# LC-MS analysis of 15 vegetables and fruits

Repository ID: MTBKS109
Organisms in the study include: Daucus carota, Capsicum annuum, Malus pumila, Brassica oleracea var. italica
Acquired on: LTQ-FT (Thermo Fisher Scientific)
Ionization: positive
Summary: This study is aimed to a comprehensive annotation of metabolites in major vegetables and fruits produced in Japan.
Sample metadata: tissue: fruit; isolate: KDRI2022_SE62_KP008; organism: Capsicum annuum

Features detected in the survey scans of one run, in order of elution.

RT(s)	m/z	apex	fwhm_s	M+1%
5943	703.368	3.3e4	24	36
5943	673.218	3.1e4	80	-
5943	401.290	2.9e4	28	-
5943	687.393	2.5e4	24	-
5952	938.563	6.4e4	28	57
5952	617.417	3.4e4	57	34
5952	959.494	3.1e4	28	64
5952	943.514	2.5e4	31	58
5952	903.527	2.3e4	21	48
5956	633.414	2.4e4	46	65
5960	615.405	1.0e5	46	-
5960	599.409	5.1e4	56	-
5964	445.120	6.2e4	29	41
5964	581.400	2.5e4	53	-
5964	710.434	2.1e4	21	-
5964	429.089	2.0e4	38	34
5970	616.409	5.9e4	49	-
5977	614.738	2.1e4	234	-
5981	556.443	2.8e4	25	34
6000	263.237	4.1e4	20	-
6000	355.070	2.4e4	98	-
6000	577.126	2.4e4	109	59
6004	649.559	2.6e5	20	53
6004	682.438	1.2e5	17	37
6004	355.284	1.1e5	20	19
6004	961.845	1.0e5	20	82
6004	337.274	6.7e4	20	25
6004	758.505	5.3e4	32	49
6004	663.537	4.1e4	20	-
6004	401.289	3.4e4	20	-
6004	703.368	3.4e4	20	-
6004	727.538	3.4e4	16	38
6004	512.415	2.5e4	24	-
6004	779.436	2.4e4	28	-
6004	687.392	2.2e4	13	-
6004	495.390	2.2e4	16	-
6004	709.525	1.8e4	16	-
6009	310.311	2.7e4	66	-
6009	737.230	2.5e4	174	-
6009	350.267	1.8e4	26	-
6013	282.279	1.3e5	59	17
6013	684.203	1.0e5	255	61
6013	600.416	5.9e4	30	-
6013	593.158	5.9e4	129	58
6013	720.503	3.3e4	22	36
6017	328.285	9.1e4	39	24
6017	468.390	3.8e4	17	-
6022	626.199	5.1e4	114	-
6022	1073.310	4.3e4	73	84
6026	625.201	6.6e4	114	-
6026	1072.309	3.7e4	85	-
6026	345.282	3.1e4	68	-
6026	633.111	2.8e4	88	-
6026	738.232	2.2e4	134	-
6026	615.791	2.2e4	111	-
6026	702.540	2.1e4	24	-
6030	618.427	9.4e4	15	-
6030	619.432	7.5e4	15	-
6030	675.749	5.0e4	186	-
6030	747.087	3.6e4	44	-
6030	962.246	2.5e4	25	-
6030	834.625	1.8e4	28	-
6033	613.837	3.5e4	39	-
6033	638.216	2.8e4	98	-
6033	1075.313	2.6e4	39	46
6033	959.677	2.3e4	77	-
6033	610.566	2.2e4	59	-
6037	726.479	2.4e5	21	43
6037	747.409	7.2e4	21	48
6037	731.435	5.0e4	13	-
6037	529.390	4.1e4	13	-
6040	595.157	2.4e4	122	-
6040	687.206	2.1e4	48	-
6043	649.560	7.8e4	16	-
6043	1124.104	2.1e4	36	-
6043	562.953	1.9e4	45	-
6043	670.709	1.8e4	112	-
6047	407.279	5.9e4	16	25
6047	614.485	3.1e4	94	47
6052	624.200	1.2e5	105	-
6052	249.206	2.2e4	74	-
6056	631.114	6.1e4	88	60
6056	570.459	4.1e4	54	-
6056	627.198	2.0e4	105	-
6059	336.326	3.7e4	21	-
6059	635.427	3.2e4	23	-
6062	618.428	2.1e5	14	-
6062	619.434	1.5e5	17	34
6062	601.423	3.0e4	42	-
6065	655.277	1.2e5	17	38
6065	962.239	2.7e4	39	-
6065	617.421	2.2e4	25	-
6069	639.556	9.4e4	167	-
6073	377.326	1.8e4	42	-
6077	592.549	1.7e5	18	42
6077	280.263	1.2e5	18	14
6081	642.582	1.9e4	120	-
6085	405.265	3.6e4	10	-
6085	671.963	3.4e4	210	-
6085	436.306	3.1e4	10	-
6085	451.390	2.8e4	17	-
6085	422.290	1.9e4	16	-
6088	375.268	6.2e4	12	-
6088	705.562	3.3e4	9	-
6091	640.562	7.4e4	167	-
6091	1073.299	2.2e4	29	-
6094	951.844	6.1e4	150	84
6094	619.432	5.7e4	25	-
6094	747.087	3.2e4	241	-
6097	724.448	6.9e4	12	-
6097	612.646	3.3e4	69	-
6097	610.562	2.2e4	28	-
6097	546.597	2.0e4	106	-
6105	336.326	1.9e5	19	24
6105	526.431	3.8e4	80	-
6105	613.815	3.4e4	21	-
6108	393.279	6.0e4	22	-
6108	705.567	4.6e4	15	56
6108	824.551	4.0e4	28	58
6108	613.692	2.2e4	44	-
6108	646.586	1.8e4	72	-
6108	702.535	1.8e4	16	-
6111	641.569	4.2e4	182	44
6111	482.406	2.9e4	27	-
6113	428.337	2.1e4	146	-
6116	613.687	1.8e4	51	-
6119	1288.185	2.7e4	58	-
6121	484.400	1.9e4	118	-
6121	300.289	1.8e4	17	-
6124	954.860	3.3e4	137	-
6124	962.252	2.3e4	16	-
6127	495.416	5.1e4	16	30
6127	268.263	2.5e4	13	-
6127	198.185	2.3e4	154	-
6131	643.588	2.6e5	151	50
6131	1250.152	5.6e4	110	107
6131	655.280	2.7e4	12	-
6131	705.571	1.8e4	9	-
6134	953.855	4.9e4	130	-
6134	939.869	4.0e4	94	-
6134	1286.176	3.4e4	113	102
6137	338.342	2.5e4	217	-
6137	570.460	2.4e4	11	-
6139	537.536	5.1e4	97	-
6139	1252.160	4.2e4	113	-
6142	1120.601	1.9e4	42	-
6144	618.424	4.0e4	36	53
6144	650.627	3.5e4	101	-
6147	526.435	2.7e4	22	-
6150	401.284	3.0e4	23	-
6158	673.219	4.7e4	216	-
6158	651.632	1.8e4	63	-
6163	653.574	2.4e5	144	55
6163	677.020	5.5e4	171	-
6163	554.178	4.1e4	16	-
6163	843.094	3.4e4	308	-
6163	964.828	3.2e4	142	-
6163	371.101	2.4e4	16	-
6163	789.179	1.8e4	40	-
6167	352.321	2.1e5	22	22
6167	937.864	1.1e5	102	79
6167	664.608	8.3e4	18	43
6167	610.565	2.7e4	119	-
6167	335.294	2.6e4	22	-
6167	1253.166	2.2e4	26	-
6167	374.303	2.1e4	13	-
6167	670.707	2.0e4	84	-
6167	538.538	2.0e4	110	-
6167	940.873	1.9e4	57	-
6167	615.796	1.8e4	16	-
6182	674.483	2.8e4	79	-
6182	959.666	1.8e4	24	-
6187	580.548	9.3e4	18	-
6187	750.203	4.3e4	222	-
6187	614.739	4.2e4	294	-
6187	612.645	3.7e4	107	-
6187	226.253	2.0e4	15	-
6201	615.406	1.9e5	22	-
6201	633.415	5.3e4	36	39
6206	639.403	1.5e5	22	52
6206	655.376	8.4e4	18	48
6206	924.271	5.0e4	39	83
6206	938.288	3.4e4	41	95
6209	613.689	2.2e4	42	-
6209	694.491	1.7e4	48	-
6221	584.418	8.6e4	17	-
6221	566.407	3.7e4	34	-
6221	603.430	3.6e4	17	-
6221	937.872	2.6e4	31	-
6221	649.413	2.0e4	14	-
6225	356.316	2.2e4	43	-
6228	310.310	2.8e4	33	-
6230	552.449	2.9e4	56	-
6237	581.402	2.5e4	30	-
6239	602.425	1.8e5	43	-
6239	583.416	1.8e5	17	-
6239	649.408	2.3e4	19	-
6241	565.406	7.9e4	17	-
6241	435.290	5.7e4	17	27
6241	964.823	2.5e4	26	-
6241	760.583	2.1e4	13	-
6244	256.264	4.1e4	21	-
6249	748.640	2.8e4	59	-
6252	716.554	2.2e4	12	-
6256	271.188	2.0e4	108	-
6260	672.531	3.0e4	14	58
6269	568.548	9.1e4	18	42
6269	628.501	4.3e4	15	-
6273	256.264	8.2e4	25	18
6273	297.290	4.9e4	20	-
6273	565.406	3.0e4	21	-
6273	610.566	2.3e4	45	-
6281	546.598	1.8e4	92	-
6283	643.314	4.0e4	9	-
6288	674.483	2.4e4	30	-
6290	612.644	3.8e4	18	-
6290	623.286	3.0e4	13	-
6293	869.265	4.7e4	20	-
6293	465.405	2.3e4	13	-
6293	962.239	2.0e4	16	-
6296	594.565	2.1e5	17	-
6296	815.216	1.0e5	22	-
6296	871.180	9.6e4	15	-
6296	816.218	9.0e4	22	78
6296	879.285	6.7e4	20	-
6296	880.285	6.1e4	15	51
6296	874.180	4.9e4	13	-
6296	371.101	3.4e4	18	-
6296	959.676	1.8e4	38	-
6299	610.562	2.4e4	20	-
6299	748.641	2.2e4	15	-
6299	962.247	2.1e4	36	-
6315	324.207	2.0e4	14	-
